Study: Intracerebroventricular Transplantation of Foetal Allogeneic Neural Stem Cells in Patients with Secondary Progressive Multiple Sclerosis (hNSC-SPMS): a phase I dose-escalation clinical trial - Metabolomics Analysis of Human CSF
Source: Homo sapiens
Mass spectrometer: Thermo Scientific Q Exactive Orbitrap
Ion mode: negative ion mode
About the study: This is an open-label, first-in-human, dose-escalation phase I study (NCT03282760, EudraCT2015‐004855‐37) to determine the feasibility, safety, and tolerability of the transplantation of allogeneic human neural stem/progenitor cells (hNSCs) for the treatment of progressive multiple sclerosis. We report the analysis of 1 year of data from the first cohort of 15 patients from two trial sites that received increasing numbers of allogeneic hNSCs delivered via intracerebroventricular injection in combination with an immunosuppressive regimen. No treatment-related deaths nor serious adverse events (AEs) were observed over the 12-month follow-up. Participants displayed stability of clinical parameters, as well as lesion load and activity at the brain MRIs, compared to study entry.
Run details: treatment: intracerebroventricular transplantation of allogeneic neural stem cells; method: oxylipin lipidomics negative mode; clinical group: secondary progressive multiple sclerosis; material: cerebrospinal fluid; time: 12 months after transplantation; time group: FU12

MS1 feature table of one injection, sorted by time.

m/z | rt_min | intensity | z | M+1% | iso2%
618.477 | 6.08 | 6.5e4 | 1 | 51 | -
141.030 | 6.08 | 2.8e4 | - | - | -
212.057 | 6.08 | 2.2e4 | - | - | -
240.089 | 6.08 | 2.0e4 | - | - | -
129.032 | 6.08 | 5.0e4 | - | - | -
223.376 | 6.08 | 2.8e4 | - | - | -
233.129 | 6.08 | 2.3e4 | - | - | -
248.104 | 6.09 | 2.1e4 | - | - | -
108.055 | 6.09 | 2.0e4 | - | - | -
264.135 | 6.10 | 2.5e4 | - | - | -
229.073 | 6.11 | 2.5e4 | - | - | -
175.070 | 6.11 | 2.1e4 | - | - | -
226.119 | 6.11 | 2.1e4 | - | - | -
162.019 | 6.11 | 2.0e4 | - | - | -
189.041 | 6.11 | 2.4e4 | - | - | -
202.108 | 6.11 | 2.2e4 | - | - | -
129.032 | 6.12 | 4.8e4 | - | - | -
263.151 | 6.12 | 2.2e4 | - | - | -
200.093 | 6.12 | 2.0e4 | - | - | -
193.073 | 6.13 | 2.0e4 | - | - | -
114.074 | 6.13 | 2.5e4 | - | - | -
114.018 | 6.13 | 2.3e4 | - | - | -
226.073 | 6.13 | 2.0e4 | - | - | -
129.032 | 6.15 | 4.4e4 | - | - | -
220.072 | 6.15 | 2.8e4 | - | - | -
112.075 | 6.15 | 2.3e4 | - | - | -
198.041 | 6.15 | 2.5e4 | - | - | -
155.090 | 6.16 | 2.0e4 | - | - | -
224.129 | 6.17 | 2.5e4 | - | - | -
214.062 | 6.18 | 2.1e4 | - | - | -
228.114 | 6.18 | 2.5e4 | - | - | -
216.089 | 6.18 | 2.1e4 | - | - | -
463.234 | 6.19 | 2.3e4 | - | - | -
129.032 | 6.21 | 5.0e4 | - | - | -
254.105 | 6.21 | 2.5e4 | - | - | -
153.029 | 6.21 | 2.5e4 | - | - | -
272.151 | 6.21 | 2.2e4 | - | - | -
175.025 | 6.21 | 2.0e4 | - | - | -
225.078 | 6.22 | 2.4e4 | - | - | -
240.089 | 6.22 | 2.3e4 | - | - | -
223.375 | 6.22 | 2.6e4 | - | - | -
165.261 | 6.22 | 2.2e4 | - | - | -
202.073 | 6.22 | 2.0e4 | - | - | -
267.135 | 6.24 | 2.1e4 | - | - | -
114.074 | 6.26 | 2.1e4 | - | - | -
226.119 | 6.27 | 2.0e4 | - | - | -
129.032 | 6.28 | 5.1e4 | - | - | -
175.070 | 6.28 | 2.5e4 | - | - | -
186.041 | 6.28 | 2.2e4 | - | - | -
107.995 | 6.28 | 2.2e4 | - | - | -
122.011 | 6.28 | 2.1e4 | - | - | -
257.104 | 6.28 | 2.5e4 | - | - | -
141.055 | 6.28 | 2.3e4 | - | - | -
225.088 | 6.28 | 2.1e4 | - | - | -
168.019 | 6.29 | 2.5e4 | - | - | -
196.051 | 6.29 | 2.3e4 | - | - | -
177.041 | 6.29 | 2.1e4 | - | - | -
184.087 | 6.30 | 2.1e4 | - | - | -
148.058 | 6.31 | 2.1e4 | - | - | -
153.030 | 6.32 | 2.3e4 | - | - | -
201.103 | 6.32 | 2.0e4 | - | - | -
196.072 | 6.33 | 2.7e4 | - | - | -
214.108 | 6.33 | 2.2e4 | - | - | -
126.018 | 6.34 | 3.1e4 | - | - | -
202.073 | 6.34 | 2.2e4 | - | - | -
225.160 | 6.34 | 2.1e4 | - | - | -
172.038 | 6.35 | 2.1e4 | - | - | -
156.019 | 6.35 | 2.6e4 | - | - | -
193.072 | 6.35 | 2.3e4 | - | - | -
215.057 | 6.35 | 2.0e4 | - | - | -
189.041 | 6.37 | 2.2e4 | - | - | -
272.151 | 6.37 | 2.2e4 | - | - | -
198.042 | 6.37 | 2.5e4 | - | - | -
191.057 | 6.37 | 2.3e4 | - | - | -
265.156 | 6.39 | 2.5e4 | - | - | -
119.043 | 6.39 | 2.4e4 | - | - | -
162.019 | 6.39 | 2.1e4 | - | - | -
239.104 | 6.39 | 2.0e4 | - | - | -
242.055 | 6.39 | 2.5e4 | - | - | -
168.019 | 6.39 | 2.1e4 | - | - | -
114.018 | 6.39 | 2.1e4 | - | - | -
254.105 | 6.41 | 2.2e4 | - | - | -
129.032 | 6.42 | 5.2e4 | - | - | -
186.041 | 6.43 | 2.4e4 | - | - | -
263.151 | 6.44 | 2.4e4 | - | - | -
117.008 | 6.44 | 2.3e4 | - | - | -
141.055 | 6.44 | 2.2e4 | - | - | -
209.083 | 6.44 | 2.1e4 | - | - | -
435.082 | 6.44 | 2.1e4 | - | - | -
256.130 | 6.45 | 2.1e4 | - | - | -
107.995 | 6.45 | 2.4e4 | - | - | -
172.038 | 6.46 | 2.3e4 | - | - | -
228.078 | 6.47 | 2.5e4 | - | - | -
672.100 | 6.47 | 2.0e4 | - | - | -
129.032 | 6.48 | 5.0e4 | - | - | -
127.039 | 6.48 | 2.8e4 | - | - | -
159.040 | 6.48 | 2.9e4 | - | - | -
119.043 | 6.49 | 2.2e4 | - | - | -
177.041 | 6.50 | 2.1e4 | - | - | -
189.041 | 6.51 | 2.3e4 | - | - | -
463.234 | 6.51 | 2.1e4 | - | - | -
215.082 | 6.51 | 2.1e4 | - | - | -
240.089 | 6.52 | 2.4e4 | - | - | -
153.030 | 6.52 | 2.3e4 | - | - | -
160.070 | 6.52 | 2.2e4 | - | - | -
186.041 | 6.52 | 2.2e4 | - | - | -
224.093 | 6.52 | 2.1e4 | - | - | -
145.059 | 6.53 | 2.3e4 | - | - | -
223.073 | 6.53 | 2.1e4 | - | - | -
162.019 | 6.54 | 2.2e4 | - | - | -
113.023 | 6.54 | 2.3e4 | - | - | -
154.028 | 6.55 | 2.7e4 | - | - | -
186.030 | 6.56 | 2.4e4 | - | - | -
265.156 | 6.56 | 3.0e4 | - | - | -
225.160 | 6.56 | 2.4e4 | - | - | -
168.019 | 6.56 | 2.1e4 | - | - | -
233.093 | 6.56 | 2.0e4 | - | - | -
120.008 | 6.57 | 2.5e4 | - | - | -
229.073 | 6.57 | 2.5e4 | - | - | -
184.087 | 6.57 | 2.2e4 | - | - | -
214.108 | 6.57 | 2.2e4 | - | - | -
256.130 | 6.58 | 2.4e4 | - | - | -
263.140 | 6.58 | 2.1e4 | - | - | -
159.019 | 6.59 | 3.1e4 | - | - | -
172.038 | 6.59 | 2.0e4 | - | - | -
129.032 | 6.60 | 6.4e4 | - | - | -
191.057 | 6.60 | 3.1e4 | - | - | -
208.097 | 6.60 | 2.4e4 | - | - | -
142.015 | 6.60 | 2.2e4 | - | - | -
177.041 | 6.60 | 2.1e4 | - | - | -
176.071 | 6.60 | 2.6e4 | - | - | -
267.135 | 6.60 | 2.5e4 | - | - | -
205.061 | 6.61 | 2.8e4 | - | - | -
114.074 | 6.61 | 2.1e4 | - | - | -
215.057 | 6.62 | 2.3e4 | - | - | -
117.008 | 6.62 | 2.0e4 | - | - | -
113.023 | 6.62 | 2.0e4 | - | - | -
156.019 | 6.63 | 2.4e4 | - | - | -
163.070 | 6.63 | 2.4e4 | - | - | -
224.093 | 6.65 | 2.1e4 | - | - | -
212.104 | 6.66 | 2.3e4 | - | - | -
223.376 | 6.67 | 2.2e4 | - | - | -
463.234 | 6.67 | 2.2e4 | - | - | -
235.145 | 6.67 | 2.0e4 | - | - | -
112.075 | 6.67 | 2.4e4 | - | - | -
258.136 | 6.67 | 2.3e4 | - | - | -
497.093 | 6.68 | 2.4e4 | - | - | -
174.041 | 6.68 | 2.4e4 | - | - | -
202.108 | 6.68 | 2.3e4 | - | - | -
196.051 | 6.68 | 2.3e4 | - | - | -
242.055 | 6.68 | 2.2e4 | - | - | -
145.059 | 6.68 | 2.1e4 | - | - | -
189.041 | 6.69 | 2.0e4 | - | - | -
215.082 | 6.70 | 2.1e4 | - | - | -
186.041 | 6.71 | 2.3e4 | - | - | -
447.064 | 6.72 | 2.1e4 | - | - | -
262.120 | 6.72 | 2.1e4 | - | - | -
122.011 | 6.73 | 2.4e4 | - | - | -
201.103 | 6.73 | 2.0e4 | - | - | -
233.093 | 6.74 | 2.2e4 | - | - | -
107.995 | 6.75 | 2.0e4 | - | - | -
134.011 | 6.75 | 2.8e4 | - | - | -
186.030 | 6.76 | 2.3e4 | - | - | -
136.076 | 6.76 | 2.1e4 | - | - | -
186.041 | 6.77 | 2.1e4 | - | - | -
114.074 | 6.77 | 2.4e4 | - | - | -
159.040 | 6.78 | 2.8e4 | - | - | -
263.140 | 6.79 | 2.2e4 | - | - | -
141.055 | 6.79 | 2.1e4 | - | - | -
214.062 | 6.79 | 2.5e4 | - | - | -
411.158 | 6.80 | 2.7e4 | - | - | -
117.008 | 6.80 | 2.0e4 | - | - | -
213.124 | 6.81 | 2.2e4 | - | - | -
215.082 | 6.81 | 2.1e4 | - | - | -
129.032 | 6.82 | 5.2e4 | - | - | -
258.135 | 6.83 | 2.0e4 | - | - | -
233.129 | 6.83 | 2.3e4 | - | - | -
226.098 | 6.83 | 2.0e4 | - | - | -
160.062 | 6.83 | 2.0e4 | - | - | -
202.108 | 6.85 | 2.1e4 | - | - | -
108.008 | 6.87 | 2.6e4 | - | - | -
190.087 | 6.87 | 2.3e4 | - | - | -
242.055 | 6.87 | 2.2e4 | - | - | -
113.023 | 6.87 | 2.2e4 | - | - | -
142.015 | 6.87 | 2.2e4 | - | - | -
215.057 | 6.89 | 2.0e4 | - | - | -
231.114 | 6.89 | 2.0e4 | - | - | -
198.124 | 6.90 | 2.1e4 | - | - | -
171.043 | 6.90 | 2.4e4 | - | - | -
214.062 | 6.91 | 2.5e4 | - | - | -
132.032 | 6.91 | 2.0e4 | - | - | -
186.041 | 6.92 | 2.1e4 | - | - | -
252.135 | 6.92 | 2.0e4 | - | - | -
191.019 | 6.94 | 2.2e4 | - | - | -
136.076 | 6.94 | 2.1e4 | - | - | -
225.088 | 6.95 | 2.1e4 | - | - | -
222.078 | 6.96 | 2.0e4 | - | - | -
166.069 | 6.96 | 2.0e4 | - | - | -
229.073 | 6.97 | 2.4e4 | - | - | -
